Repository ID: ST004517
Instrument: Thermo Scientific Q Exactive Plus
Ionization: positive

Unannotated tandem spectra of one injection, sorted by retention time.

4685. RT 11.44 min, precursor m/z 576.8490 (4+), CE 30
[168.107,4],[175.097,4],[176.076,4],[177.113,37],[193.050,80],[194.053,7],[199.126,11],[207.639,3],[221.139,17],[221.641,3],[229.653,6],[237.076,100],[238.080,11],[243.152,7],[251.665,7],[265.166,3],[273.678,4],[281.103,16],[283.175,4],[309.192,3],[325.129,10],[327.202,3],[347.685,3],[369.155,7],[413.182,3],[457.751,4],[572.594,5],[572.845,6],[573.093,3],[678.760,3],[679.093,3],[684.768,4],[699.107,3],[757.780,3],[763.122,6],[763.458,11].

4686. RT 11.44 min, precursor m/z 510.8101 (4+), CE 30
[149.024,33],[154.063,13],[155.099,16],[176.076,36],[176.578,11],[177.113,100],[193.050,80],[198.089,26],[199.126,30],[220.103,11],[221.139,44],[229.653,12],[237.076,46],[243.152,17],[251.120,13],[265.165,11],[273.134,12],[281.103,92],[282.107,13],[283.175,11],[295.147,16],[317.159,16],[325.129,62],[326.133,9],[337.255,10],[339.175,17],[347.689,10],[369.156,46],[369.698,12],[408.233,10],[413.181,28],[413.726,14],[435.740,10],[456.313,10],[457.209,12],[502.545,11].

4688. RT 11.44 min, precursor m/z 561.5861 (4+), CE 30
[155.099,11],[164.105,4],[168.107,9],[175.097,7],[176.076,4],[177.113,71],[177.614,3],[178.116,5],[190.121,6],[193.050,76],[194.054,9],[198.088,4],[199.126,26],[199.627,5],[207.639,5],[221.139,33],[221.640,5],[229.652,9],[237.077,100],[238.080,13],[243.152,16],[243.652,5],[251.665,8],[265.166,11],[273.679,4],[281.103,20],[283.175,8],[295.692,4],[309.191,6],[325.128,10],[327.204,3],[353.217,5],[369.156,8],[413.182,4],[415.255,4],[635.396,3].

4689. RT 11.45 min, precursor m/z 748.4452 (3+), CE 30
[155.099,4],[175.097,4],[176.076,3],[177.112,25],[193.050,59],[194.053,6],[199.126,6],[207.639,3],[221.139,10],[229.653,4],[237.076,100],[238.080,13],[243.152,5],[251.665,6],[265.165,3],[281.103,32],[282.107,4],[295.691,3],[325.129,18],[369.155,8],[413.183,3],[435.740,4],[737.108,4],[737.434,3],[742.771,11],[743.107,11],[743.438,7],[743.776,4],[748.448,34],[864.042,3],[981.579,3],[982.074,3],[995.618,7],[996.119,6],[996.620,4],[1026.104,3].

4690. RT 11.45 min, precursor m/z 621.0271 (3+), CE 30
[131.071,10],[133.086,100],[134.090,7],[139.039,4],[146.094,14],[147.066,4],[149.024,31],[155.099,11],[168.107,7],[175.097,6],[176.076,8],[177.112,53],[178.116,5],[190.121,6],[193.050,67],[194.054,8],[199.126,13],[207.639,4],[221.139,25],[221.641,4],[229.652,6],[237.077,34],[238.080,6],[243.153,9],[251.666,6],[265.167,5],[273.678,5],[281.103,26],[282.106,4],[283.176,5],[309.193,4],[325.129,18],[326.134,4],[369.157,11],[537.790,4],[615.355,4].

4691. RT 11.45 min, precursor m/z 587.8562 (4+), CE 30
[175.097,3],[176.076,3],[177.113,34],[193.050,74],[194.053,8],[199.126,10],[199.627,3],[207.639,3],[221.139,19],[229.652,6],[237.076,100],[238.080,13],[243.152,7],[251.665,6],[265.166,5],[273.678,5],[281.103,13],[283.176,4],[295.692,3],[325.130,7],[347.687,3],[369.155,5],[369.700,3],[391.714,3],[501.779,3],[583.601,7],[583.850,9],[584.102,7],[693.429,3],[693.765,5],[694.100,3],[699.105,4],[699.440,5],[777.798,8],[778.131,8],[778.464,6].

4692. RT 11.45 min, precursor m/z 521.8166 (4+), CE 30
[146.094,14],[149.024,36],[154.063,19],[155.100,17],[175.096,11],[176.076,38],[177.113,100],[193.050,79],[198.089,23],[199.125,25],[220.103,15],[221.139,45],[229.652,16],[237.076,52],[243.152,14],[251.665,10],[265.164,12],[273.134,14],[281.103,88],[282.106,16],[295.145,11],[317.160,14],[325.129,61],[326.132,10],[339.174,11],[347.689,14],[369.156,43],[369.699,12],[383.202,9],[391.714,10],[393.557,13],[413.181,21],[457.208,12],[479.765,12],[513.302,11],[696.443,10].

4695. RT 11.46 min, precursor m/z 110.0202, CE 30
[54.939,100].

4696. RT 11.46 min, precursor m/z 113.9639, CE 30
[52.243,11],[67.817,32],[67.821,100],[69.950,13],[90.185,13],[93.559,15],[96.676,13],[97.425,67],[105.787,16].

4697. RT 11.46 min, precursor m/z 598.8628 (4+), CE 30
[175.097,4],[176.076,5],[177.113,33],[193.050,69],[194.053,7],[199.126,13],[207.639,4],[221.139,21],[221.640,3],[229.652,6],[237.076,100],[238.080,12],[243.152,7],[251.665,6],[265.165,4],[273.679,4],[281.103,15],[283.175,4],[325.129,9],[353.218,3],[369.155,7],[369.699,3],[413.183,3],[435.740,3],[457.753,3],[594.608,6],[594.858,11],[595.108,9],[595.356,4],[708.445,5],[713.781,5],[714.119,6],[728.794,4],[792.473,5],[792.806,7],[793.143,5].

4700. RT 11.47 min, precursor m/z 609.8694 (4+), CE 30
[168.106,5],[175.097,5],[176.076,5],[177.113,40],[193.050,75],[194.053,8],[199.126,12],[207.639,4],[221.139,18],[229.652,4],[237.076,100],[238.080,13],[243.152,8],[251.665,6],[265.165,4],[273.678,4],[281.103,15],[283.175,4],[293.187,3],[325.129,8],[369.156,6],[435.739,3],[501.779,3],[523.792,3],[605.613,6],[605.864,13],[606.113,8],[606.366,3],[723.446,3],[728.459,5],[728.794,5],[729.125,4],[748.783,3],[807.149,3],[807.483,8],[807.817,3].

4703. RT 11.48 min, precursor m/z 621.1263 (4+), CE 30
[175.097,5],[176.076,4],[177.112,34],[193.050,71],[194.053,8],[199.126,13],[207.639,5],[221.139,18],[229.652,7],[237.076,100],[238.080,12],[243.152,6],[251.665,5],[265.165,4],[273.678,4],[281.103,17],[283.176,4],[325.129,9],[369.156,8],[413.180,4],[435.740,5],[457.753,4],[616.619,12],[616.871,18],[617.121,11],[617.372,3],[621.128,7],[737.790,3],[743.134,5],[743.467,7],[743.803,4],[748.451,3],[763.121,3],[805.468,3],[821.826,4],[822.156,6].

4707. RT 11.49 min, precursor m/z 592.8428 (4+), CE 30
[164.105,3],[166.086,8],[168.108,8],[175.096,6],[176.076,6],[177.112,50],[177.615,3],[178.116,3],[180.102,3],[190.121,6],[193.050,54],[194.053,6],[198.089,4],[199.126,17],[199.627,4],[220.103,3],[221.139,24],[221.641,4],[229.652,3],[237.076,100],[238.080,14],[239.082,3],[243.152,10],[265.164,7],[273.678,3],[281.103,18],[282.106,3],[283.176,6],[291.170,5],[309.191,4],[325.129,10],[327.202,3],[344.174,5],[369.155,6],[468.166,52],[469.171,3].

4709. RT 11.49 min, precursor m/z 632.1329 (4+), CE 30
[175.097,3],[176.076,5],[177.112,35],[193.050,67],[194.053,8],[199.125,9],[207.639,3],[221.139,19],[229.652,6],[237.076,100],[238.080,12],[243.152,6],[251.665,5],[265.165,4],[273.679,4],[281.103,17],[283.176,4],[325.129,9],[327.201,3],[369.156,6],[413.182,3],[523.792,3],[627.627,11],[627.877,18],[628.127,11],[628.379,5],[632.133,10],[752.469,3],[757.809,5],[758.142,7],[758.475,3],[763.458,3],[777.802,3],[778.133,3],[836.836,4],[837.170,3].

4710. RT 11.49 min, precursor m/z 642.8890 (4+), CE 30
[177.112,31],[193.050,73],[194.053,7],[198.089,3],[199.126,11],[207.639,4],[221.139,17],[229.652,5],[237.076,100],[238.080,13],[243.152,7],[251.665,5],[265.165,5],[273.678,3],[281.103,18],[283.175,4],[325.129,10],[353.217,3],[369.155,7],[413.180,3],[479.765,4],[501.777,3],[523.792,3],[638.635,11],[638.883,18],[639.134,12],[639.384,6],[642.891,6],[763.457,3],[772.485,4],[772.816,6],[773.154,4],[778.133,3],[792.809,4],[807.480,3],[851.510,3].

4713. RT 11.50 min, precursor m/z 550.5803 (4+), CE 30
[155.099,7],[168.108,6],[175.097,5],[176.076,11],[177.112,42],[193.050,40],[198.089,7],[199.126,10],[215.180,5],[220.102,5],[221.139,24],[237.077,26],[243.153,7],[253.196,15],[255.211,4],[281.103,20],[281.226,6],[283.177,5],[323.274,5],[325.129,15],[363.304,9],[369.155,11],[381.316,68],[382.320,19],[399.327,100],[400.330,30],[413.183,5],[417.337,46],[418.340,13],[435.348,19],[436.351,5],[452.376,13],[453.359,62],[454.362,18],[470.385,11],[497.294,6].

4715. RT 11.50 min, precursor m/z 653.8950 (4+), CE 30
[193.050,67],[194.053,7],[199.126,9],[207.639,4],[221.139,18],[229.652,6],[237.076,100],[238.080,13],[243.152,7],[251.665,6],[265.165,4],[273.678,5],[281.103,18],[283.175,4],[309.192,3],[325.129,11],[369.155,6],[369.699,3],[413.181,4],[413.727,3],[457.752,3],[479.765,3],[501.779,4],[649.642,10],[649.891,24],[650.141,15],[650.390,8],[653.899,9],[778.134,3],[787.162,5],[787.493,8],[787.828,4],[792.472,3],[792.807,4],[807.149,3],[807.485,4].

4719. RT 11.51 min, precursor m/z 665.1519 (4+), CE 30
[193.050,62],[194.053,7],[198.089,3],[199.126,9],[221.139,21],[229.652,6],[237.076,100],[238.080,12],[243.152,6],[251.665,5],[265.165,3],[273.678,4],[281.103,19],[283.175,4],[325.129,12],[369.156,7],[413.181,4],[435.740,3],[457.753,4],[656.643,4],[656.877,4],[660.647,13],[660.897,26],[661.146,17],[661.397,9],[661.650,4],[665.154,25],[792.806,4],[801.834,4],[802.169,8],[802.501,5],[807.488,4],[807.815,4],[822.156,5],[836.832,3],[872.531,3].

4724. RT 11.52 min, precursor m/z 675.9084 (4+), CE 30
[193.050,63],[194.053,7],[198.089,4],[199.126,11],[221.139,19],[221.640,3],[229.653,4],[237.076,100],[238.080,15],[243.152,5],[251.665,6],[265.165,4],[273.678,4],[281.103,21],[282.105,3],[283.176,4],[325.129,14],[369.155,7],[413.181,4],[667.399,3],[671.653,13],[671.904,21],[672.153,15],[672.401,6],[672.658,3],[675.909,14],[792.809,3],[807.486,3],[816.511,4],[816.842,6],[817.182,4],[821.825,3],[822.157,5],[836.830,4],[851.511,3],[893.516,3].

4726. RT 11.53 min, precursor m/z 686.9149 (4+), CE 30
[193.050,65],[194.053,6],[198.089,3],[199.126,9],[207.639,3],[221.139,16],[229.652,6],[237.076,100],[238.080,13],[243.152,5],[251.665,5],[263.092,3],[265.165,4],[273.679,4],[281.103,23],[282.106,3],[283.177,3],[325.129,15],[369.155,8],[413.180,4],[435.738,3],[501.778,3],[645.386,3],[682.660,12],[682.909,23],[683.161,12],[683.410,6],[686.917,17],[822.157,3],[831.185,5],[831.521,5],[831.851,3],[836.505,3],[836.833,5],[851.509,4],[851.840,4].

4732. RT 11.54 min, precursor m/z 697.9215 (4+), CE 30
[193.050,63],[194.053,7],[198.089,5],[199.126,10],[207.639,4],[221.139,20],[229.652,6],[237.076,100],[238.080,11],[243.153,5],[251.665,6],[263.091,4],[265.166,5],[273.679,4],[281.103,28],[282.106,4],[283.175,4],[325.129,19],[369.155,10],[413.181,4],[413.726,4],[479.766,4],[645.389,5],[656.148,4],[656.395,8],[689.657,4],[693.665,16],[693.916,23],[694.165,12],[694.418,6],[697.923,21],[836.832,4],[845.860,5],[846.193,5],[851.509,6],[866.182,4].

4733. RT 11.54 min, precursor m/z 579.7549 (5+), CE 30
[199.126,15],[199.628,2],[221.139,24],[221.641,2],[229.653,5],[237.076,100],[238.080,12],[239.149,3],[243.152,9],[251.665,4],[263.092,2],[265.166,6],[273.678,3],[281.103,20],[282.106,2],[283.175,5],[307.119,3],[309.191,4],[325.129,14],[327.202,3],[353.218,3],[369.156,10],[391.714,2],[413.182,4],[457.209,2],[576.345,4],[635.393,2],[656.916,3],[715.679,5],[715.931,10],[716.180,5],[716.427,4],[719.936,7],[720.187,13],[720.437,11],[720.685,6].

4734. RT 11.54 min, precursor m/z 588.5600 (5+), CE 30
[221.139,25],[221.641,3],[229.652,4],[237.076,100],[238.080,11],[239.150,3],[243.152,8],[251.665,4],[265.165,6],[273.678,3],[281.103,16],[282.106,2],[283.175,5],[295.693,2],[309.192,3],[325.129,11],[327.202,3],[353.217,3],[369.155,8],[371.229,3],[413.181,4],[413.728,2],[415.253,2],[435.739,2],[585.155,4],[585.357,3],[667.919,2],[672.429,2],[726.937,5],[727.188,4],[727.436,3],[730.942,7],[731.193,13],[731.444,8],[731.690,4],[731.945,3].

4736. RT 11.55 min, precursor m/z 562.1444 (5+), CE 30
[193.050,81],[194.054,8],[198.089,12],[199.126,25],[221.139,35],[221.641,5],[229.652,6],[237.076,100],[238.080,11],[243.152,14],[251.121,5],[251.665,5],[263.092,5],[265.165,9],[273.678,4],[281.103,46],[282.105,6],[283.176,8],[295.148,6],[307.118,5],[317.161,4],[325.129,30],[326.134,5],[327.202,6],[361.185,5],[369.156,24],[369.702,4],[370.159,5],[413.182,12],[457.206,6],[553.814,4],[555.335,5],[696.438,4],[698.172,4],[698.420,5],[932.513,7].

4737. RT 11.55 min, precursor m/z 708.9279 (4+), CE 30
[198.089,8],[199.126,15],[207.639,6],[219.066,5],[221.139,22],[229.652,8],[237.076,100],[238.080,14],[243.152,8],[251.666,6],[263.091,6],[265.166,7],[281.103,53],[282.106,8],[283.176,6],[307.119,6],[325.129,31],[326.133,6],[369.156,21],[413.181,10],[656.393,6],[667.403,7],[667.650,7],[700.424,5],[700.897,8],[704.673,14],[704.923,24],[705.174,26],[705.427,9],[705.671,5],[708.932,25],[860.529,5],[860.866,5],[861.198,6],[866.185,6],[881.196,5].

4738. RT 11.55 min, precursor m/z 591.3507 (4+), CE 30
[168.108,8],[175.097,8],[176.076,13],[177.113,51],[178.116,4],[190.121,3],[193.050,86],[194.053,11],[198.089,8],[199.125,18],[207.638,4],[219.066,4],[219.124,3],[220.103,4],[221.139,28],[221.641,4],[229.653,6],[237.076,100],[238.080,12],[243.153,8],[251.664,6],[263.092,3],[265.165,7],[273.678,4],[281.103,28],[282.107,4],[283.176,5],[325.129,19],[327.202,4],[353.218,4],[369.155,12],[413.181,6],[466.151,6],[734.439,3],[734.688,7],[734.937,4].

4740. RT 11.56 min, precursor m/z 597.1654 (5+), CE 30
[219.123,3],[221.139,26],[221.641,5],[229.652,4],[237.076,100],[238.080,11],[243.152,8],[243.654,3],[251.665,3],[263.092,3],[265.165,6],[273.678,3],[281.103,22],[282.106,4],[283.176,5],[285.517,2],[309.191,3],[325.129,14],[326.133,2],[327.202,4],[353.218,3],[369.156,11],[371.228,3],[413.181,5],[457.205,2],[593.758,3],[593.959,5],[594.162,4],[678.925,3],[679.420,3],[737.942,5],[738.193,4],[741.951,5],[742.199,9],[742.450,6],[742.699,5].

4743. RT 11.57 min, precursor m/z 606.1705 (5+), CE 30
[221.139,25],[221.641,3],[229.652,5],[237.076,100],[238.080,13],[243.152,7],[251.665,4],[263.093,3],[265.165,8],[273.679,4],[281.103,29],[282.106,5],[283.175,6],[301.156,10],[307.119,3],[309.192,4],[325.129,21],[326.132,3],[327.201,3],[353.217,3],[369.155,14],[370.159,3],[413.182,7],[435.740,3],[457.209,3],[599.560,5],[601.848,3],[602.563,4],[602.766,11],[602.966,8],[603.172,4],[603.367,3],[752.954,6],[753.206,8],[753.454,6],[753.704,5].

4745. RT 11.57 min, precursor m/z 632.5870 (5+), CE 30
[219.123,3],[220.102,3],[221.139,25],[221.641,3],[229.652,4],[237.077,100],[238.080,12],[243.152,9],[251.666,4],[265.165,7],[273.678,3],[281.103,20],[282.107,3],[283.176,5],[309.192,4],[325.129,14],[327.201,3],[353.218,4],[369.156,10],[413.182,4],[625.777,3],[628.983,6],[629.183,16],[629.383,10],[629.583,4],[632.586,8],[722.955,4],[723.447,3],[726.960,3],[727.206,3],[727.456,3],[731.449,3],[785.982,3],[786.230,6],[786.476,8],[792.807,3].

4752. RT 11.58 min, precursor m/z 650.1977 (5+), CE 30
[229.652,4],[237.076,100],[238.080,12],[243.152,9],[251.665,6],[263.092,4],[265.165,8],[273.679,4],[281.103,33],[282.106,5],[283.176,7],[307.119,3],[309.192,5],[325.129,22],[326.133,3],[327.201,5],[353.218,3],[369.156,14],[371.229,3],[397.243,3],[413.182,6],[616.776,3],[625.581,3],[643.388,6],[643.586,4],[646.593,11],[646.793,22],[646.994,16],[647.193,10],[647.393,5],[650.206,17],[742.203,4],[749.226,4],[764.217,4],[775.221,3],[808.489,3].

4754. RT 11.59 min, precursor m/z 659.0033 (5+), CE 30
[229.652,6],[237.077,100],[238.080,13],[239.149,3],[243.152,12],[251.666,5],[263.092,3],[265.165,10],[273.679,4],[281.103,36],[282.106,5],[283.176,7],[295.692,3],[309.192,5],[323.113,3],[325.129,23],[326.133,4],[327.201,5],[353.218,4],[369.156,14],[397.244,3],[413.182,7],[457.209,4],[616.777,3],[652.197,5],[652.398,3],[655.400,9],[655.599,20],[655.799,15],[655.998,9],[656.200,6],[659.005,15],[760.227,4],[775.222,3],[775.472,3],[819.490,3].

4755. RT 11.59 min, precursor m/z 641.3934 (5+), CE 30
[220.102,5],[221.139,35],[221.641,4],[229.653,7],[237.077,100],[238.080,13],[243.152,13],[251.666,5],[255.087,4],[263.093,4],[265.166,10],[273.679,5],[281.103,45],[282.107,6],[283.175,8],[307.119,5],[309.192,6],[323.113,4],[325.129,29],[326.134,5],[327.201,5],[353.218,5],[369.156,18],[397.244,4],[413.182,8],[457.209,4],[634.582,7],[634.786,4],[635.390,4],[637.794,9],[637.988,18],[638.188,15],[638.386,8],[641.396,9],[784.490,3],[797.488,4].

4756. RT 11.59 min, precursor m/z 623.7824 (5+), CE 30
[219.066,5],[219.124,4],[220.103,6],[221.139,40],[221.641,6],[229.652,8],[237.077,100],[238.080,14],[243.152,15],[243.654,4],[251.665,5],[263.092,5],[265.165,12],[273.134,4],[273.678,5],[281.103,46],[282.107,7],[283.176,9],[307.119,5],[309.192,7],[325.129,31],[326.134,5],[327.202,6],[353.218,5],[369.156,19],[370.159,4],[397.243,4],[413.181,10],[457.208,6],[616.772,5],[616.973,8],[617.171,4],[617.376,4],[620.377,13],[620.577,5],[620.776,4].

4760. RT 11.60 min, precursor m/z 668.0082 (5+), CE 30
[229.652,6],[237.077,100],[238.080,15],[239.149,3],[243.152,13],[251.665,6],[255.086,3],[263.092,6],[265.165,11],[273.679,3],[281.103,44],[282.106,6],[283.175,8],[307.119,6],[309.192,6],[325.129,31],[326.133,6],[327.203,6],[353.219,5],[369.156,18],[370.159,3],[371.228,4],[397.245,4],[413.183,10],[413.727,3],[415.253,3],[457.207,5],[661.000,6],[661.203,5],[664.214,7],[664.403,18],[664.602,15],[664.803,10],[665.204,4],[668.008,12],[797.479,4].

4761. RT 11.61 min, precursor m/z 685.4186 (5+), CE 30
[237.077,100],[238.080,14],[239.150,3],[243.152,15],[243.654,5],[251.666,7],[263.092,4],[265.165,12],[273.679,3],[281.103,41],[282.107,7],[283.175,8],[307.119,5],[309.193,6],[325.129,29],[326.134,4],[327.201,6],[353.218,5],[369.156,15],[370.160,3],[371.230,3],[397.244,4],[413.182,8],[457.209,4],[652.404,3],[678.616,4],[678.810,5],[681.829,11],[682.008,19],[682.211,20],[682.412,15],[682.607,6],[685.419,23],[797.239,3],[797.485,5],[808.243,4].

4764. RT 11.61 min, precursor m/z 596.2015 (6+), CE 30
[251.666,5],[255.087,3],[263.092,4],[265.165,9],[273.680,3],[281.103,31],[282.106,5],[283.176,6],[293.187,6],[294.191,5],[307.120,3],[309.192,4],[325.130,20],[326.133,4],[327.202,5],[353.220,3],[359.077,3],[369.156,17],[370.161,3],[385.093,68],[386.096,7],[397.246,3],[413.181,7],[429.119,100],[430.123,10],[457.208,3],[459.280,3],[473.146,8],[517.172,5],[561.199,31],[562.203,4],[579.209,22],[580.216,3],[590.529,3],[590.688,4],[591.359,3].

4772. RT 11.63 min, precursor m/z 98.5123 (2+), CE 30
[53.040,8],[55.055,17],[56.410,7],[56.943,7],[57.936,20],[68.073,11],[68.077,35],[70.066,12],[71.050,8],[72.938,18],[79.055,37],[81.070,100],[87.005,33],[90.288,7],[90.857,7],[96.010,9],[98.512,7],[113.964,22],[131.976,12],[160.975,6].

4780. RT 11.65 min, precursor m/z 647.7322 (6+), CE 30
[270.843,7],[273.134,5],[273.679,10],[279.088,6],[281.103,100],[282.106,16],[283.176,18],[285.516,6],[287.179,5],[295.147,5],[295.692,5],[300.191,6],[307.119,11],[309.192,13],[323.114,9],[325.129,71],[326.132,12],[327.202,17],[353.218,13],[367.140,6],[369.156,35],[370.159,7],[371.228,10],[397.243,9],[413.181,21],[415.257,8],[457.209,10],[459.282,7],[503.309,8],[591.361,6],[635.386,6],[642.055,6],[644.894,8],[645.057,6],[679.413,8],[723.445,7].

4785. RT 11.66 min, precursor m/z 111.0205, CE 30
[52.365,9],[56.909,9],[65.896,10],[67.841,100],[97.422,28],[97.429,24].

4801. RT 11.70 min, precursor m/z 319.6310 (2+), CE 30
[59.050,77],[67.455,15],[69.071,15],[70.637,16],[72.938,15],[81.034,100],[83.050,24],[95.086,28],[107.086,16],[109.065,16],[111.984,21],[113.964,96],[131.974,58],[133.102,20],[139.988,19],[154.991,54],[157.991,19],[171.117,17],[194.118,17],[199.556,19],[208.064,37],[209.132,19],[214.083,15],[219.075,18],[234.426,16],[238.190,22],[238.599,24],[240.577,19],[247.603,15],[249.086,24],[249.588,22],[258.091,46],[259.115,16],[269.598,14],[278.606,14],[483.501,18].
